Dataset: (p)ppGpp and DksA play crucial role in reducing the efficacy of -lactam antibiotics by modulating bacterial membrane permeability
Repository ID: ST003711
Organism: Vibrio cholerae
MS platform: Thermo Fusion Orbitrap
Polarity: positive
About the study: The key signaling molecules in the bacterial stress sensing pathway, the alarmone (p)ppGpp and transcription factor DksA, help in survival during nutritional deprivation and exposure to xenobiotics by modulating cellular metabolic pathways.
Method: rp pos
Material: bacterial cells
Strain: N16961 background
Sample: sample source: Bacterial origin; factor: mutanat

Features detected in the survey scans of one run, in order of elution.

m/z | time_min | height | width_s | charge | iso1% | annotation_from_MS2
493.2926 | 11.57 | 4.3e4 | 11 | - | - |
326.3054 | 11.60 | 2.6e5 | 7 | - | - |
87.0806 | 11.60 | 1.1e5 | 101 | 1 | 6 |
348.2874 | 11.60 | 5.3e4 | 5 | - | - |
228.2322 | 11.63 | 3.0e5 | 7 | - | - | C14H30NO+
552.4136 | 11.63 | 2.7e5 | 9 | 1 | 32 |
504.8507 | 11.63 | 9.7e4 | 7 | 2 | 72 |
449.2544 | 11.63 | 7.3e4 | 9 | - | - |
524.4756 | 11.63 | 7.0e4 | 41 | 1 | 21 |
471.2364 | 11.63 | 3.8e4 | 7 | - | - |
716.5229 | 11.66 | 8.7e6 | 27 | 1 | 44 | PE 34:2, C39H74NO8P [M+H]+
738.5042 | 11.66 | 6.0e5 | 28 | 1 | 41 | C39H74NO8P [M+Na]+
547.4584 | 11.66 | 2.5e5 | 9 | 1 | 34 |
369.7497 | 11.66 | 1.4e5 | 27 | 2 | 53 |
530.4317 | 11.66 | 1.3e5 | 9 | 1 | 32 | C32H56N3O3+
339.1844 | 11.66 | 1.2e5 | 7 | 1 | 22 |
634.4441 | 11.66 | 1.2e5 | 12 | 1 | 42 | PE 28:1, C33H64NO8P [M+H]+
591.4961 | 11.66 | 3.6e4 | 32 | 1 | 43 |
717.4690 | 11.69 | 7.5e4 | 39 | 1 | 43 |
385.7246 | 11.69 | 4.8e4 | 27 | 1 | 26 |
166.9849 | 11.69 | 4.4e4 | 172 | - | - |
391.2844 | 11.72 | 6.7e5 | 11 | 1 | 25 |
413.2663 | 11.72 | 4.5e5 | 11 | 1 | 27 |
282.2792 | 11.72 | 2.3e5 | 7 | 1 | 19 |
353.2662 | 11.72 | 1.9e5 | 7 | 1 | 18 |
735.4958 | 11.72 | 1.7e5 | 21 | 2 | 83 |
521.4565 | 11.72 | 6.9e4 | 39 | - | - |
331.2844 | 11.72 | 4.3e4 | 7 | - | - |
377.7385 | 11.75 | 8.3e5 | 25 | 2 | 41 |
523.4722 | 11.75 | 1.8e5 | 39 | - | - | C33H64O5 [M+H-H2O]+
493.2806 | 11.75 | 7.4e4 | 9 | 1 | 19 |
695.4858 | 11.75 | 5.1e4 | 37 | 1 | 45 |
800.4748 | 11.75 | 5.1e4 | 21 | 1 | 43 |
712.5126 | 11.75 | 4.1e4 | 34 | - | - |
678.5066 | 11.75 | 4.0e4 | 25 | 1 | 52 |
162.9914 | 11.78 | 7.0e4 | 18 | - | - |
378.7465 | 11.78 | 6.5e4 | 26 | 2 | 50 |
270.2792 | 11.81 | 1.1e5 | 12 | 1 | 19 | C17H36NO+
584.4733 | 11.81 | 3.6e4 | 9 | - | - |
457.3500 | 11.84 | 9.6e4 | 11 | 1 | 26 |
